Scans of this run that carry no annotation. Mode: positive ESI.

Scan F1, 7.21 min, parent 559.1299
223.0492:1 225.0366:1 287.9953:1 357.0630:1 559.1300:100

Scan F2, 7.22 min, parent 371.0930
73.0155:24 74.0183:9 91.0285:16 167.0364:9 266.9854:42 267.9879:14 268.9625:37 281.0388:16 284.9960:100 285.9970:17 286.9959:17 299.0518:39 300.0500:14 355.0606:17

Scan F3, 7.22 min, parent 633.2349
497.1932:12 498.2021:100 499.2040:42 500.2115:14 501.2258:4 502.2322:6 530.2278:9 546.2236:33 547.2234:13 548.2393:16 549.2442:3 605.2440:10 606.2462:6 633.2332:26

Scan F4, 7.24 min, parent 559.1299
184.8714:1 225.0381:1 226.9346:1 286.9795:1 356.0679:1 357.0535:1 559.1297:100

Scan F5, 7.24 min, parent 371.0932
73.0156:20 149.0231:11 167.0363:12 265.0076:10 266.9858:76 268.9630:27 281.0405:12 283.0306:18 284.0149:7 284.9964:100 285.9943:19 286.9945:14 299.0505:41 355.0599:15

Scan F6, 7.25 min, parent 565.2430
420.2239:3 452.2168:4 477.2595:4 492.2118:6 493.2556:6 503.2412:21 504.2435:9 505.2312:3 521.2514:19 522.2553:8 537.2473:7 538.2499:4 563.1254:3 565.2427:100

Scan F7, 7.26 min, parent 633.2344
497.1935:21 498.2029:100 499.2079:35 500.2156:17 501.2223:7 502.2343:9 503.2415:7 530.2236:13 531.2368:6 546.2252:41 547.2259:16 548.2403:24 605.2480:7 633.2330:28

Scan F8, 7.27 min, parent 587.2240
321.1281:3 471.2442:4 499.2455:30 500.2481:15 501.2262:4 514.1987:8 515.1985:4 515.2373:8 532.2112:4 543.2390:11 544.2406:7 558.0131:12 559.2274:4 587.2276:100

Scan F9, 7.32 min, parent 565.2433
210.1682:4 421.2350:3 477.2598:5 492.2066:3 493.2572:5 503.2413:27 504.2444:12 505.2279:3 521.2551:20 522.2560:8 537.2479:7 538.2477:3 563.1281:3 565.2433:100

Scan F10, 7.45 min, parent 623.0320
289.9309:7 331.9433:13 351.9510:8 393.9619:21 413.9720:12 415.9657:15 455.9820:20 457.9789:6 475.9888:20 477.9838:36 540.0041:93 541.0049:12 558.0137:29 623.0317:100

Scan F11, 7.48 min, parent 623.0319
289.9313:5 331.9436:9 351.9508:8 393.9633:18 413.9685:13 415.9659:11 455.9826:18 457.9795:5 475.9891:18 477.9851:33 540.0041:84 541.0075:9 558.0135:24 623.0319:100

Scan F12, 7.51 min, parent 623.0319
289.9300:5 331.9447:10 351.9518:7 393.9628:21 413.9701:15 415.9658:12 455.9836:17 457.9783:5 475.9886:20 477.9843:33 540.0038:98 541.0057:12 558.0153:27 623.0315:100

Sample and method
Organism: Cyanobacteria
MS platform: maXis
Sample: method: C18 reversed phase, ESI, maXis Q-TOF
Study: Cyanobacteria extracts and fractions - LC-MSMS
